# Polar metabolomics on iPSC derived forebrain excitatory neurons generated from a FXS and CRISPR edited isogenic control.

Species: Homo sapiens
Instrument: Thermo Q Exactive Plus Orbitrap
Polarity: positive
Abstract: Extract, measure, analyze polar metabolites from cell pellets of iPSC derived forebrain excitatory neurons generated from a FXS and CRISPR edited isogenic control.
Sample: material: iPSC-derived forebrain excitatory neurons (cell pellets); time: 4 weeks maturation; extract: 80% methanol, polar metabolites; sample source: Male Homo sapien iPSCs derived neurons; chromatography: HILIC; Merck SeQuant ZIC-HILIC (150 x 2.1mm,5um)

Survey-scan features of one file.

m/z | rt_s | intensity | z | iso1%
96.064 | 385 | 4.7e4 | - | -
76.040 | 385 | 3.8e4 | - | -
326.280 | 385 | 3.4e4 | - | -
187.108 | 386 | 1.2e5 | - | -
129.066 | 386 | 1.1e5 | - | -
130.098 | 386 | 3.6e4 | - | -
115.123 | 388 | 3.9e5 | - | -
277.199 | 388 | 2.0e5 | - | -
228.086 | 388 | 1.7e5 | - | -
195.121 | 388 | 1.4e5 | - | -
87.056 | 388 | 8.9e4 | - | -
166.098 | 388 | 8.1e4 | - | -
221.075 | 388 | 8.0e4 | - | -
176.092 | 388 | 7.1e4 | - | -
234.185 | 388 | 7.0e4 | - | -
113.082 | 388 | 3.3e4 | - | -
108.056 | 388 | 3.2e4 | - | -
202.043 | 389 | 1.4e5 | - | -
237.052 | 389 | 7.1e4 | - | -
177.113 | 389 | 5.4e4 | - | -
283.165 | 389 | 3.8e4 | - | -
227.114 | 389 | 3.1e4 | - | -
118.081 | 390 | 3.2e5 | - | -
174.039 | 390 | 2.6e5 | - | -
152.057 | 390 | 2.4e5 | - | -
122.071 | 390 | 2.3e5 | - | -
279.159 | 390 | 1.3e5 | - | -
365.207 | 390 | 9.8e4 | - | -
88.113 | 390 | 9.2e4 | - | -
134.081 | 390 | 8.8e4 | - | -
180.102 | 390 | 8.1e4 | - | -
172.112 | 390 | 6.6e4 | - | -
245.161 | 390 | 6.5e4 | - | -
111.044 | 390 | 5.8e4 | - | -
190.013 | 390 | 4.7e4 | - | -
105.066 | 390 | 4.3e4 | - | -
115.964 | 390 | 4.2e4 | - | -
196.133 | 390 | 3.7e4 | - | -
193.122 | 390 | 3.5e4 | - | -
185.128 | 390 | 3.5e4 | - | -
